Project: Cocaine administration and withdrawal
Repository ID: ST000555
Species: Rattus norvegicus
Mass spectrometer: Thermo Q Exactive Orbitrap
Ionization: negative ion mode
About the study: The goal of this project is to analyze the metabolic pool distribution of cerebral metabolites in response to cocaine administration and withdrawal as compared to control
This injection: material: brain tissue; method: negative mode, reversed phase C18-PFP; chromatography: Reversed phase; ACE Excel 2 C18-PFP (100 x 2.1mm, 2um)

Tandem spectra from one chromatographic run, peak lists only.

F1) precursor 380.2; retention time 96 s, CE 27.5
strong (>30%): 308.1
medium (5-30%): 263.1 309.1 362.2

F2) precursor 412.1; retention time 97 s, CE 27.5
strong (>30%): 134.9 283.0
medium (5-30%): 128.0

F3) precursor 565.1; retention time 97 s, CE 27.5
strong (>30%): 282.1

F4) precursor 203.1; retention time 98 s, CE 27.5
strong (>30%): 122.9 172.9
medium (5-30%): 96.9 174.0 203.0
weak (<5%): 121.1

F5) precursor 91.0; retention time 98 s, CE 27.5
strong (>30%): 90.9
medium (5-30%): 59.0 70.9
weak (<5%): 88.9

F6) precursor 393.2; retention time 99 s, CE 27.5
strong (>30%): 313.0
medium (5-30%): 184.0 314.2

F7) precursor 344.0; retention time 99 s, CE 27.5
strong (>30%): 190.0 300.0
medium (5-30%): 233.9 282.1 285.0 302.2
weak (<5%): 326.2

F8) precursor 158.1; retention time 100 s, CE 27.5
strong (>30%): 116.0
medium (5-30%): 158.1

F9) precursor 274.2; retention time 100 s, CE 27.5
strong (>30%): 230.1
medium (5-30%): 173.0

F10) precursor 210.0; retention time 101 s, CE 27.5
strong (>30%): 192.0

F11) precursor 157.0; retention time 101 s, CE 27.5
strong (>30%): 115.0 157.1

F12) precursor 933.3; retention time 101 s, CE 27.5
strong (>30%): 915.4 916.4
medium (5-30%): 743.4 897.3

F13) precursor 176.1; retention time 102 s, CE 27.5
strong (>30%): 176.0
medium (5-30%): 147.9
weak (<5%): 113.1 120.0 129.0 131.9 132.9 149.0 157.0 158.9

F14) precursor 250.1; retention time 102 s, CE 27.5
strong (>30%): 78.9 180.0
medium (5-30%): 126.1 137.1 170.0 177.1 181.0 206.1 231.2 232.0

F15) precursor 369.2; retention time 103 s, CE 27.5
strong (>30%): 199.1 202.0 243.1 261.1 352.0
medium (5-30%): 169.1 180.9 211.1 249.0 271.2 279.1 296.1 309.2
weak (<5%): 217.2 289.0

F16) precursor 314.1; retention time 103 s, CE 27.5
strong (>30%): 270.0

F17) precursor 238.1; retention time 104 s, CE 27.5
strong (>30%): 194.2

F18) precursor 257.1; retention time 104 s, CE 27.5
strong (>30%): 125.0 240.2
medium (5-30%): 99.9 124.0 137.0 167.0 194.0 196.1 214.1 238.0
weak (<5%): 139.1 239.0

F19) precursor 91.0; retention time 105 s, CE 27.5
strong (>30%): 90.9
medium (5-30%): 58.9 71.0
weak (<5%): 89.0

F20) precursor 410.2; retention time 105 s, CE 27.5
strong (>30%): 290.1 392.4 393.1
medium (5-30%): 273.2 349.2

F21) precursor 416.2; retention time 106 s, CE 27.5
strong (>30%): 125.0 230.0 373.2 374.1
medium (5-30%): 125.9 158.1 176.1 218.1 223.1 290.0 399.2
weak (<5%): 272.8 291.1

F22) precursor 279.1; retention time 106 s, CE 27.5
strong (>30%): 160.0
medium (5-30%): 144.0 235.1 261.1

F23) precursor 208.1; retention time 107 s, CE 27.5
strong (>30%): 108.9
medium (5-30%): 110.0 165.9 208.1

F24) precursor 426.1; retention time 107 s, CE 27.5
strong (>30%): 134.9 290.0
medium (5-30%): 136.0 158.1 175.9 218.0 230.1 384.3
weak (<5%): 283.1

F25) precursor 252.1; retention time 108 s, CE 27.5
strong (>30%): 208.1
medium (5-30%): 87.9 119.1 145.9 163.0 180.0 209.1

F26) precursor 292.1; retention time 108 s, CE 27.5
strong (>30%): 202.0 244.1
medium (5-30%): 101.0 130.0 161.1 232.0 274.0
weak (<5%): 172.1

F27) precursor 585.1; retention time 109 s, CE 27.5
strong (>30%): 292.0
medium (5-30%): 202.1 244.2

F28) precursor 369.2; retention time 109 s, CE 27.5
strong (>30%): 199.0 201.9 243.0 352.2
medium (5-30%): 169.1 181.1 211.1 249.0 261.1 271.1 279.1 325.1 341.2
weak (<5%): 296.2

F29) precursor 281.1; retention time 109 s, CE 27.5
strong (>30%): 135.0
medium (5-30%): 136.0 191.1 249.1 263.1

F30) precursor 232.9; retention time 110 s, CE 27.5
strong (>30%): 153.1
